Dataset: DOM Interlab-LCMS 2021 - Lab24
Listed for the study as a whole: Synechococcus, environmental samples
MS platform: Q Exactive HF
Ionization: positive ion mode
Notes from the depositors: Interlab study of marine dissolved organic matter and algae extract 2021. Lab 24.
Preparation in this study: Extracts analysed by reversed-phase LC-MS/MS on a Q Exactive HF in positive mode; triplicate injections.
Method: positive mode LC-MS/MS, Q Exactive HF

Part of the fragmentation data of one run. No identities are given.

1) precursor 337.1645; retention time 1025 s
217.1221 91
231.1384 100
245.1177 116
259.1331 145
277.1432 114
291.1590 90
305.1385 121
319.1537 122
319.1895 107
337.1625 999

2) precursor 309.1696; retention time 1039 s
175.1119 407
189.1277 378
217.1224 513
231.1379 695
249.1124 386
249.1489 635
259.1333 366
277.1432 894
291.1595 626
309.1666 999

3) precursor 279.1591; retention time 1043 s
149.0234 999
163.0755 62
173.1326 59
201.1278 71
219.1021 76
219.1379 81
233.1538 52
247.1330 151
261.1487 80
279.1571 815

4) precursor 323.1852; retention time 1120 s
57.0702 443
161.0961 380
189.0913 547
207.1018 437
245.1543 400
263.1643 999
277.1806 351
291.1588 732
305.1739 324
323.1826 791

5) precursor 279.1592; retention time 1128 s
57.0701 89
149.0234 999
159.1169 63
201.1275 44
205.1222 42
219.1381 154
233.1538 68
247.1329 74
261.1484 95
279.1573 665

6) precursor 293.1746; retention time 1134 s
121.1011 112
215.1431 127
219.1385 128
233.1171 138
233.1539 188
247.1696 114
261.1488 288
275.1645 124
275.2012 123
293.1729 999

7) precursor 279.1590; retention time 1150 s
57.0701 62
149.0234 999
201.1276 51
219.1379 240
233.1538 63
247.1332 57
251.1644 66
261.1489 223
261.1847 82
279.1572 816

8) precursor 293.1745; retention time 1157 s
141.0911 32
165.0911 774
215.1428 25
219.1379 26
233.1537 42
248.2008 34
261.1486 101
275.1644 62
275.2003 27
293.1725 999

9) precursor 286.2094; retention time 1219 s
190.1674 101
200.1516 63
208.1779 180
216.9298 71
218.1623 72
235.1695 56
236.1727 999
254.1834 127
268.1989 74
272.1941 147

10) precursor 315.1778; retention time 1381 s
81.0702 71
95.0857 107
97.1013 62
109.1016 71
123.1169 63
163.9673 59
279.2317 58
283.1685 54
304.1645 79
315.1774 999

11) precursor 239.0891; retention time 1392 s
81.0699 77
95.0856 122
109.1012 195
147.1176 79
193.1950 85
203.1794 91
211.2064 91
215.1055 206
215.1188 220
239.0895 999

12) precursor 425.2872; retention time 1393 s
61.9235 65
185.8711 70
200.8694 87
215.7464 236
296.3217 72
304.1710 202
340.7535 59
379.2820 400
413.0732 88
425.2878 999

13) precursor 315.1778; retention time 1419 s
70.9836 41
164.0574 45
191.1957 41
223.1113 52
249.7456 41
304.1648 68
315.1778 999

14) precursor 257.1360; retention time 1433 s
72.9670 40
95.0855 54
168.0251 48
184.8176 46
225.1858 59
257.1363 999

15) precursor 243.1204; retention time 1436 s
54.0200 47
79.9977 46
88.8654 50
107.9101 49
243.1208 999

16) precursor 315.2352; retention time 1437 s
95.0856 285
109.1013 326
133.1016 165
151.1486 178
217.1952 418
217.7940 249
217.8053 290
235.2058 371
304.1731 171
315.2347 999

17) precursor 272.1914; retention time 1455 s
80.0889 49
150.0833 63
162.1134 58
272.1916 999

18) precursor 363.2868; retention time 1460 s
71.0352 34
168.0252 43
271.2337 39
304.1750 61
337.8978 46
363.2870 999

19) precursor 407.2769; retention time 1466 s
62.0077 42
97.9393 52
118.0080 44
216.0494 223
282.3498 53
304.1705 150
348.1155 55
377.9479 47
407.2769 999

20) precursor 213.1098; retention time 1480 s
52.9034 78
54.9744 60
118.9356 85
128.0327 77
213.1100 999

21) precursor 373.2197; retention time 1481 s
54.0082 46
71.0568 54
76.0619 55
89.9416 50
146.0582 61
206.7706 57
304.1722 105
373.2195 999

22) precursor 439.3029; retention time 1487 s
54.0421 49
85.0857 56
87.9968 52
107.9841 54
215.7880 224
215.8006 94
304.1627 114
304.1797 57
379.2805 121
439.3033 999

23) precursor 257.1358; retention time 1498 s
53.0538 28
54.0262 29
84.9516 34
103.0570 34
170.0074 46
193.0726 34
257.1362 999

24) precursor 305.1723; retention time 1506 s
89.9666 66
92.0622 64
98.9106 64
123.1166 65
145.0033 75
183.1207 62
222.8513 77
248.0738 66
305.1736 999

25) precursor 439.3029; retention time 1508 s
133.8665 72
172.0216 74
190.9431 63
207.8998 68
215.7851 65
304.1722 226
379.2813 207
401.0841 76
401.7411 67
439.3024 999

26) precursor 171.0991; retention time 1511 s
69.0701 43
72.0445 36
89.0711 65
107.0856 35
125.0961 49
125.1325 37
153.0913 75
153.1026 53
154.0861 75
171.0992 999

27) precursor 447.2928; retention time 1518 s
71.9370 49
91.9197 62
149.0238 81
182.9384 53
216.8165 124
256.1435 57
304.1720 119
414.8112 62
447.2921 999

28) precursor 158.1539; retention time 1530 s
102.0914 166
158.1541 999

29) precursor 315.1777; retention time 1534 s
59.0245 32
121.1017 36
274.9932 36
301.2379 39
304.1702 69
315.1780 999

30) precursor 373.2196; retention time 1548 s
66.9497 40
112.1487 43
123.0520 47
127.0280 47
186.1464 53
219.1318 115
227.7747 59
373.2198 999

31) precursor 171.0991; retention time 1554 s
69.0699 70
89.0710 87
107.0856 44
111.0802 47
125.0963 67
153.0911 78
153.1023 45
153.1277 52
154.0862 70
171.0993 999

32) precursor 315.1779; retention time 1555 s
62.0500 30
97.1012 34
149.1329 32
163.1481 41
216.9310 65
216.9437 95
219.2106 72
265.2165 42
304.1623 38
315.1780 999

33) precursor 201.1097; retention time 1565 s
56.0314 49
95.0858 61
123.1169 122
137.1323 62
152.8887 53
196.2432 63
201.1103 999

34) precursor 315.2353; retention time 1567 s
69.0701 315
81.0700 292
83.0856 321
95.0856 385
109.1012 393
147.1172 280
217.1954 574
235.2056 451
304.1705 288
315.2353 999

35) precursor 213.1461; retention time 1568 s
124.8290 53
136.1556 56
213.1464 999

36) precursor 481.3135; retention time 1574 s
78.8857 57
94.0532 56
165.9969 62
304.1731 113
360.4305 72
421.2928 344
466.0701 65
481.3139 999

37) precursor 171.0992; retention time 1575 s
69.0700 112
82.9280 48
83.0858 56
89.0712 88
93.0699 74
98.8915 52
111.0805 69
124.0056 60
154.0870 60
171.0993 999

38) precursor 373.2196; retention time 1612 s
86.9503 39
116.9867 40
191.9854 42
253.1647 45
304.1686 92
337.6723 46
373.2198 999

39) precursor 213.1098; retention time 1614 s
80.9297 82
97.9053 74
101.9176 69
120.8667 82
213.1101 999

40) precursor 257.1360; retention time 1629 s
90.0546 60
144.0290 65
158.1832 60
185.1878 64
219.9658 99
257.1361 999

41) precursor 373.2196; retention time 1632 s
56.9239 41
193.9762 47
245.8195 45
254.9124 40
256.2947 39
295.2606 40
304.1604 40
304.1769 102
330.6652 51
373.2194 999

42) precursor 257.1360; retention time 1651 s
126.0088 49
137.1740 55
171.1014 61
216.1408 52
217.7560 127
254.1782 54
257.1361 999

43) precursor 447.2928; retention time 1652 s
64.0081 47
79.0263 48
149.0233 56
178.9291 59
186.7856 59
190.1488 52
204.0622 55
217.7478 187
304.1814 60
447.2927 999

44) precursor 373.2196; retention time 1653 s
79.9647 38
85.9656 44
101.1159 39
119.1385 40
168.8784 38
218.1277 148
220.2503 45
237.1633 42
304.1595 58
373.2195 999

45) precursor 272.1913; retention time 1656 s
53.9252 54
55.8986 74
61.9819 69
73.0960 64
87.0391 60
143.1029 92
150.0584 78
272.1910 999

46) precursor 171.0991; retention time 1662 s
51.9955 37
69.0699 45
83.0856 38
84.9624 41
89.0709 121
93.0699 44
107.0855 64
111.0806 54
153.0909 60
171.0993 999

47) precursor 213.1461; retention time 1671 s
58.0644 28
64.9248 34
81.0790 35
93.9822 35
153.0910 40
213.1463 999

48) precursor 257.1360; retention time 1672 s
61.6024 50
64.8727 45
65.6358 44
74.1495 44
93.1635 46
99.1617 43
215.5375 187
215.5501 103
234.4733 47
257.1361 999

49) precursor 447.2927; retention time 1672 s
149.0236 114
210.2092 46
218.8375 107
227.2033 50
245.1466 47
275.0204 56
304.1744 65
360.2512 46
447.2929 999

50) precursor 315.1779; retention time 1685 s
61.0505 23
91.9514 27
184.9995 31
215.0994 78
215.1122 102
259.2650 30
261.8727 28
293.9896 27
304.1725 96
315.1779 999

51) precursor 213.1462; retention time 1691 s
77.0808 34
90.9440 35
213.1464 999

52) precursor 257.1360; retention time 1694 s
131.0003 44
138.9740 47
145.8630 46
182.9986 41
183.8154 41
216.2185 69
216.2313 151
251.1883 47
257.1362 999

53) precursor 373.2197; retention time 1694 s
139.9271 40
140.8819 50
157.9649 44
159.0188 49
188.0738 40
218.8320 103
291.7230 50
304.1738 53
315.0153 40
373.2195 999

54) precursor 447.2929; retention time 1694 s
76.0711 46
149.0237 105
216.0632 199
256.8086 47
281.2350 49
304.1717 122
309.8008 53
447.2930 999

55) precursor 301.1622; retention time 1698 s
53.9465 61
60.9104 61
64.0477 70
66.0816 67
71.9691 67
133.1745 73
161.0518 64
189.8083 72
291.8311 72
301.1622 999

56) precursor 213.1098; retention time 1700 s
137.9626 100
169.9976 97
172.1710 115
174.2070 96
213.1100 999

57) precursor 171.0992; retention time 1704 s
71.0346 70
83.0855 83
89.0522 67
89.0711 108
111.0806 105
125.1327 74
153.0913 104
154.0860 129
154.9438 80
171.0991 999

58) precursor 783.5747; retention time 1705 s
84.9289 39
248.2311 44
265.8719 38
288.9146 40
304.1647 107
393.2975 999
413.2665 469
523.5393 49

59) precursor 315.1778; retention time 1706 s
137.8913 32
149.9630 32
170.0038 37
188.1409 38
206.1180 31
215.8703 161
267.7573 32
304.1613 48
304.1783 60
315.1780 999

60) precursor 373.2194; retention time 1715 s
74.0020 41
132.9846 44
218.0371 110
219.9252 39
261.2008 37
266.1049 39
304.1691 72
310.9931 35
337.3174 46
373.2195 999

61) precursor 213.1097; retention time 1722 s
59.0214 77
87.8621 87
116.0279 101
145.0220 88
153.0912 149
157.1125 95
206.1231 127
213.1101 999

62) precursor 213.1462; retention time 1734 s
92.9646 25
109.9551 27
124.1043 29
149.1331 34
153.0911 29
161.0749 32
161.9232 27
213.1463 999

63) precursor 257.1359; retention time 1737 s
86.0871 41
189.8629 45
216.2193 108
216.2318 203
230.2788 48
234.9986 46
247.1243 46
257.1363 999

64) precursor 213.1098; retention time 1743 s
84.9958 83
85.9745 72
140.9645 85
140.9709 86
141.1309 81
213.1100 999

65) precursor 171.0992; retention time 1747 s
54.9534 44
69.0701 75
83.0858 60
89.0711 53
111.0807 52
125.1328 67
143.9397 51
171.0994 999

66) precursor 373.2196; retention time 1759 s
70.9431 38
121.1051 45
147.1948 47
272.1479 46
304.1776 92
373.2198 999

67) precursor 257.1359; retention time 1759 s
122.0714 65
143.8638 64
149.8584 67
218.8443 156
222.0551 59
236.1920 66
238.2418 61
247.9431 67
257.1362 999

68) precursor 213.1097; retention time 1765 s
112.1109 60
140.9520 77
213.1101 999

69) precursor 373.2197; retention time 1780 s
83.0024 47
153.0967 51
168.0727 58
218.0435 137
304.1765 87
373.2202 999

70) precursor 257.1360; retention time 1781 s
74.0977 49
145.8503 51
153.9109 53
257.1364 999

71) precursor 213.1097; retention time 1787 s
50.0294 75
54.8813 73
74.3366 84
77.7422 73
78.2194 75
92.8322 84
99.2856 88
125.6045 85
203.2914 92
213.1101 999

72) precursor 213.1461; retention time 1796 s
56.0277 34
61.9735 35
93.9671 37
117.8550 51
132.0847 45
213.1462 999

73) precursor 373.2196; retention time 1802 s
56.9462 48
180.1315 50
218.0352 63
218.0453 100
294.7231 57
304.1655 51
320.2535 41
362.2441 41
373.2197 999

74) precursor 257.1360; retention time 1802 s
63.9386 49
71.8822 46
83.9651 42
119.1567 42
125.8813 41
127.8425 40
131.0658 47
149.1091 47
153.1620 45
257.1364 999

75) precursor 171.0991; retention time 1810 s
61.9539 51
89.0709 105
93.0699 70
106.0352 47
125.0965 51
153.0907 49
154.0857 55
158.8297 49
171.0993 999

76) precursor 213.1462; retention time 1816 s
50.0754 42
73.9048 40
110.9000 37
177.1264 44
213.1463 999

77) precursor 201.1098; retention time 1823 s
51.9874 40
71.9732 40
74.9686 38
123.0805 63
123.1171 129
150.1451 46
201.1104 999

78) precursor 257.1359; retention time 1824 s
50.9999 52
137.1156 52
142.0015 59
175.9445 54
257.1360 999

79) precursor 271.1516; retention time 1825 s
57.0702 142
69.0700 106
71.0856 98
97.1013 103
103.0754 167
117.0911 103
168.1988 90
175.0920 75
218.1312 184
271.1523 999

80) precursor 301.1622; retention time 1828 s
117.0935 62
119.1109 71
176.9096 76
298.7418 76
301.1626 999

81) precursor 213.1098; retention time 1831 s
68.8832 69
89.8904 75
143.9063 75
213.1098 999

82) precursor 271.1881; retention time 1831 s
57.0702 12
69.0699 17
82.0834 14
89.0829 13
103.0753 22
240.7641 14
271.1882 999

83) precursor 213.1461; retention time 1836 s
64.8622 32
66.4304 32
73.6426 32
81.5130 36
84.4231 38
93.8495 33
112.2298 47
127.6927 42
167.4308 34
213.1463 999

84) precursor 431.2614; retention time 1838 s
67.9822 67
92.9011 65
120.0906 66
124.1579 65
304.1634 140
349.7321 80
431.2617 999

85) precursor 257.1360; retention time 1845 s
57.9049 45
70.8932 46
115.8860 53
149.0802 54
217.2036 210
247.2512 63
257.1362 999

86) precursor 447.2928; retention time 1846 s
70.0421 47
95.9711 48
149.0235 115
215.1044 51
248.1848 63
271.7641 60
304.1746 63
321.2444 62
447.2931 999

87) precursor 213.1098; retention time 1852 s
100.8766 72
131.0101 68
213.1100 999

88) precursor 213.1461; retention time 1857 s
60.8877 34
69.0488 34
80.0436 37
110.0943 37
208.8782 46
213.1462 999

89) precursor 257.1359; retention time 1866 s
53.9578 52
109.0488 78
136.8618 62
150.9730 88
213.1861 68
217.0694 115
217.0810 149
221.0813 59
248.1453 69
257.1361 999

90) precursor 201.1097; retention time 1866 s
95.0857 72
107.8803 47
123.0805 45
123.1171 74
139.1117 39
150.0670 39
168.8788 43
175.1951 39
186.9259 40
201.1104 999

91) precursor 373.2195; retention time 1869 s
54.9469 35
93.0388 39
170.0069 42
323.8713 48
330.1773 42
354.6812 48
373.2196 999

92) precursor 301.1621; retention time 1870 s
55.9232 55
60.0171 62
74.9195 55
141.8889 69
301.1620 999

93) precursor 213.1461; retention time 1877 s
80.9141 37
106.1273 48
158.0758 36
175.9458 38
177.0547 36
180.1823 33
184.8501 43
195.1378 60
213.1463 999

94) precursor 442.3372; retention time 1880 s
54.0389 466
59.0494 999
76.0101 571
85.0825 473
117.0913 711
168.1824 635
265.0378 580
289.9940 561
342.9858 541

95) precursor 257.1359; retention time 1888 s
54.0251 56
91.8990 75
97.1015 72
114.1230 78
128.0387 81
183.1235 71
257.1360 999

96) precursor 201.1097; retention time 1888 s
53.9105 40
78.8714 38
81.0700 65
103.9978 42
123.1170 103
135.8278 40
158.9846 47
163.9403 51
167.2074 45
201.1102 999

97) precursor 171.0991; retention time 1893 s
72.0445 58
74.0394 49
83.0856 112
89.0710 118
109.1015 51
111.0442 70
125.0958 72
153.0910 57
154.8184 56
171.0993 999

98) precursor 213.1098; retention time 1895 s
77.4309 89
95.6755 80
99.4122 87
134.8111 82
170.3727 71
172.9294 74
213.1100 999

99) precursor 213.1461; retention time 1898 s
60.0306 31
77.9037 50
213.1463 999

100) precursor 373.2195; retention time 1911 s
184.7750 47
214.8831 55
228.1717 49
304.1652 87
334.7225 48
373.2196 999
